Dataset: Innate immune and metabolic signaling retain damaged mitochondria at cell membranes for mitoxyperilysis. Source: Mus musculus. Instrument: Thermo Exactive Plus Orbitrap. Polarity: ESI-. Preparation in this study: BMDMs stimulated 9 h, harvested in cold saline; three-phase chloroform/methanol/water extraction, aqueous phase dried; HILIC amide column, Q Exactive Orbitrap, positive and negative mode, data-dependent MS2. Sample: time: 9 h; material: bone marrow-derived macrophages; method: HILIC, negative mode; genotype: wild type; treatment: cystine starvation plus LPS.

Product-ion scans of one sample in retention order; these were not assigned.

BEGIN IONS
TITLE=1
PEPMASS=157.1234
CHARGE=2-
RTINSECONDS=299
56.2238 17
56.5919 20
58.3139 21
60.0548 20
70.9958 21
73.5611 22
80.6336 22
82.9332 20
86.7973 19
90.5936 19
96.2615 19
112.4291 21
117.1654 23
128.3375 25
128.7450 20
134.1596 22
149.2279 22
157.1234 999
END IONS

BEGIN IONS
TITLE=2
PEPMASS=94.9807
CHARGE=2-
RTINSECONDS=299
60.3837 7
62.8056 7
67.0298 10
73.1238 8
79.9571 244
85.9986 7
94.9808 999
106.0433 8
END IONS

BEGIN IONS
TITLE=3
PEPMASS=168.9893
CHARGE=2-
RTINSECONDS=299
53.5256 64
65.3087 77
65.8909 58
66.6472 68
70.9524 64
75.6133 74
76.9889 70
84.4235 68
91.6325 108
95.2000 65
102.5375 71
103.3980 63
108.6004 81
127.5446 67
150.2953 76
160.2549 63
168.9895 999
170.7792 84
END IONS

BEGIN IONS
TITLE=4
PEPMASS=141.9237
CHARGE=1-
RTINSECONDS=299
62.9304 23
74.9778 22
99.9258 999
109.9340 637
110.8969 26
140.1129 30
141.9238 270
END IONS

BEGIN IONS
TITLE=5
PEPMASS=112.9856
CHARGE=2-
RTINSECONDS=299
59.0134 20
66.0463 21
68.9953 999
69.0341 50
69.9367 22
74.9639 29
79.9670 25
85.0656 32
87.0449 29
88.7258 20
95.0502 128
98.0373 36
109.5015 21
110.2584 20
110.4394 20
112.9853 49
118.2732 20
127.9535 21
END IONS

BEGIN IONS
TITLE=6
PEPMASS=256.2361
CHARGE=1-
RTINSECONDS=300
256.2364 999
END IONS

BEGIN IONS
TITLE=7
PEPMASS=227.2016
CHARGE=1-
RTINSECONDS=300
97.0657 5
227.2018 999
END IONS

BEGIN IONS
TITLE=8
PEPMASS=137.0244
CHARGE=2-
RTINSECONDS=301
79.9570 56
93.0345 999
95.0502 21
137.0245 905
END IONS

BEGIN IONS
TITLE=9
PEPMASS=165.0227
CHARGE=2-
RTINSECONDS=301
53.7173 16
63.0318 14
77.2189 18
77.9045 18
78.9856 298
79.9570 326
80.9649 138
84.7399 17
85.3257 17
91.6333 20
93.0345 21
93.0852 17
94.4721 17
94.9807 236
101.2774 17
121.0298 33
121.0659 144
125.9127 22
149.0096 206
162.1015 22
165.0229 999
END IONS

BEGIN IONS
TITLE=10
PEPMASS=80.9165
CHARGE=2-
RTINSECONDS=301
80.9166 999
80.9650 25
END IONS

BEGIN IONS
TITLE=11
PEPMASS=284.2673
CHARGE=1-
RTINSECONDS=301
52.0498 10
79.0342 12
87.1190 11
194.0092 14
284.2677 999
END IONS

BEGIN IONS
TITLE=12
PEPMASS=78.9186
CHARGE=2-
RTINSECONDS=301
78.9186 999
END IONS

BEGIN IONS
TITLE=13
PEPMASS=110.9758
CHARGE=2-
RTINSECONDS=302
52.3139 5
53.0120 6
53.0498 5
53.6565 5
60.1615 6
70.4225 7
74.9639 41
75.7710 6
79.9571 96
80.9650 13
83.0501 7
91.6323 8
94.6319 6
95.9344 12
95.9521 12
110.9758 999
118.4246 6
118.7968 8
121.6054 6
128.1899 6
END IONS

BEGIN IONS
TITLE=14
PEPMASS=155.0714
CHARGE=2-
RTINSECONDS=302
50.7065 52
64.0498 59
87.8090 57
95.0501 570
96.9599 103
101.3159 62
111.0451 82
113.0608 999
124.0170 58
132.6022 60
137.0609 155
140.0227 105
146.3727 58
150.7195 62
155.0716 881
160.7766 59
END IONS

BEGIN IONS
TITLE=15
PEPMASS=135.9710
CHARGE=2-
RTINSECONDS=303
79.9570 8
80.9649 58
105.9605 30
109.9422 26
135.9710 999
END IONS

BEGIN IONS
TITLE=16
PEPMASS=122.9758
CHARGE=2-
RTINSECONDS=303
64.9697 23
79.9571 533
94.9808 503
122.9758 999
END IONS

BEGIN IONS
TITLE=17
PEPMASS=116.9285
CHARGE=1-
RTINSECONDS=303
73.0291 8
99.9258 107
116.9286 999
END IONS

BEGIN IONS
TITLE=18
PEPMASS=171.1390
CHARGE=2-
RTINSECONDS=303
51.8966 11
52.4071 10
60.7778 11
71.1017 11
71.5645 12
76.9684 11
79.9572 15
84.1340 11
91.6324 13
96.9601 25
118.3930 12
120.3172 13
122.1316 12
123.1869 12
171.1392 999
175.7339 14
END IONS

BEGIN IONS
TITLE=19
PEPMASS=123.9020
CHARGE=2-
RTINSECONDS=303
51.5303 10
52.4384 11
53.3695 9
53.8641 9
63.2341 11
63.3831 11
78.6050 12
79.9569 18
80.7598 11
94.2417 12
94.3333 12
120.4624 13
123.9021 999
126.2251 13
END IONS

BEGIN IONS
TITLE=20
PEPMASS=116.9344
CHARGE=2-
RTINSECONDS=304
73.0291 55
99.9258 338
116.9346 999
END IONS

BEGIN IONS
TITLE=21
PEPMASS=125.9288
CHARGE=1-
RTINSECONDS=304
53.0181 12
71.9653 13
82.1011 15
85.8837 12
125.9289 999
END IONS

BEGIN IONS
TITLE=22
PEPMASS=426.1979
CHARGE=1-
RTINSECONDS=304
61.9878 999
END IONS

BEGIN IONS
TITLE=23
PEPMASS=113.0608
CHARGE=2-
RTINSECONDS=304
52.8811 34
62.4159 31
62.6588 31
68.9953 999
69.0342 57
71.0497 56
74.9639 68
76.9612 57
76.9755 33
81.2961 45
95.0502 270
95.9519 51
100.1065 35
113.0609 415
117.1186 37
END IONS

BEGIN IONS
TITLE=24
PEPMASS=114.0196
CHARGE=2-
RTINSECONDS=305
56.9492 5
63.5306 5
63.6638 6
71.9946 6
80.3204 5
86.0246 9
95.4227 5
95.7036 5
99.8036 7
114.0197 999
130.5132 6
END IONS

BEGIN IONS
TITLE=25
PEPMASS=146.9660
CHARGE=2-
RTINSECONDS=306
61.9878 999
END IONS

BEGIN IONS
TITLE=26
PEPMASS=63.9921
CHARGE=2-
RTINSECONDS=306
63.9619 5
63.9921 999
END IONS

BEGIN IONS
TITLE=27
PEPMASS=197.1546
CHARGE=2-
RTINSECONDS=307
56.6352 29
58.7247 32
59.9236 30
73.6350 33
74.2402 34
75.7657 31
91.6328 41
94.9806 46
102.5128 31
105.7071 32
126.3634 41
139.6678 40
195.2785 37
197.1547 999
212.9483 44
END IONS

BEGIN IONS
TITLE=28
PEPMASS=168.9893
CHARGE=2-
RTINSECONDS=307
51.9838 77
53.1977 60
57.0611 69
59.5295 72
64.0448 79
66.5801 72
68.6978 82
74.0577 88
80.9167 105
106.6868 73
107.7403 72
121.5626 86
127.2565 85
135.0620 94
162.0468 100
168.9895 999
182.2379 81
188.0526 83
END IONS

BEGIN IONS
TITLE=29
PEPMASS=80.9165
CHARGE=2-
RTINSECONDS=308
80.9165 999
END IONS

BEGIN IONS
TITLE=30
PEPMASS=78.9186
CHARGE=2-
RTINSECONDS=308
78.9186 999
END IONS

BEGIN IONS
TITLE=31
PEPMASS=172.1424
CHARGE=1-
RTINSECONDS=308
80.9166 9
172.1426 999
END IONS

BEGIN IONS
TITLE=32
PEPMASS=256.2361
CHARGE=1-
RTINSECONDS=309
61.9878 54
120.8711 13
160.0086 14
165.1886 14
165.8339 15
173.8871 14
253.8307 16
256.2364 999
END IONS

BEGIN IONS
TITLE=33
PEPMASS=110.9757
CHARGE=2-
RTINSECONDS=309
57.2029 6
60.9477 5
74.9639 28
79.9571 77
80.9648 7
83.0501 6
90.7631 7
92.5913 6
95.9345 7
95.9523 24
99.4954 6
105.4976 7
105.8092 6
110.9758 999
118.5683 7
END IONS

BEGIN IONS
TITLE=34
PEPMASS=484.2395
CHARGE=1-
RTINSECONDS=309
61.9879 999
78.9186 46
END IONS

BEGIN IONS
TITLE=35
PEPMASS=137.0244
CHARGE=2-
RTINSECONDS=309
54.2837 22
56.9428 24
59.1420 25
73.8109 23
75.6048 22
76.0834 23
77.0870 24
79.7062 26
79.9571 194
80.9063 26
81.1458 27
84.5443 27
87.0189 24
93.0345 999
99.2065 28
99.7300 25
109.6373 31
115.7171 27
122.0370 26
124.2287 26
137.0243 717
146.4947 28
END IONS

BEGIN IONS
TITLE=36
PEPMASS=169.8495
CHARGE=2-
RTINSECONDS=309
50.8464 5
51.2726 5
55.3788 6
61.9258 6
63.0807 7
63.7492 5
66.2063 5
67.3781 6
68.8037 5
70.9467 6
73.3062 7
74.1159 6
74.9577 6
77.0575 6
78.9186 64
80.9165 112
84.0327 6
84.4957 6
96.8489 6
120.6380 7
126.4979 6
142.8185 7
146.8862 7
152.9652 6
153.4141 7
169.8497 999
178.9679 8
END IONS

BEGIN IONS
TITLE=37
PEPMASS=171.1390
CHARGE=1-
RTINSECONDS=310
96.9600 9
171.1392 999
END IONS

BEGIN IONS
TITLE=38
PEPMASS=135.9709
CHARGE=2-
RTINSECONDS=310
79.9571 6
80.9649 77
105.9603 14
109.9420 7
135.9711 999
END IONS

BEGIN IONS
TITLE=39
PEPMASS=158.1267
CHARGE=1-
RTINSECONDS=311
78.9186 89
158.1268 999
END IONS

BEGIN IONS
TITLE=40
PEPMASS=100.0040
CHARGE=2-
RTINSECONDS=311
91.6326 5
100.0041 999
END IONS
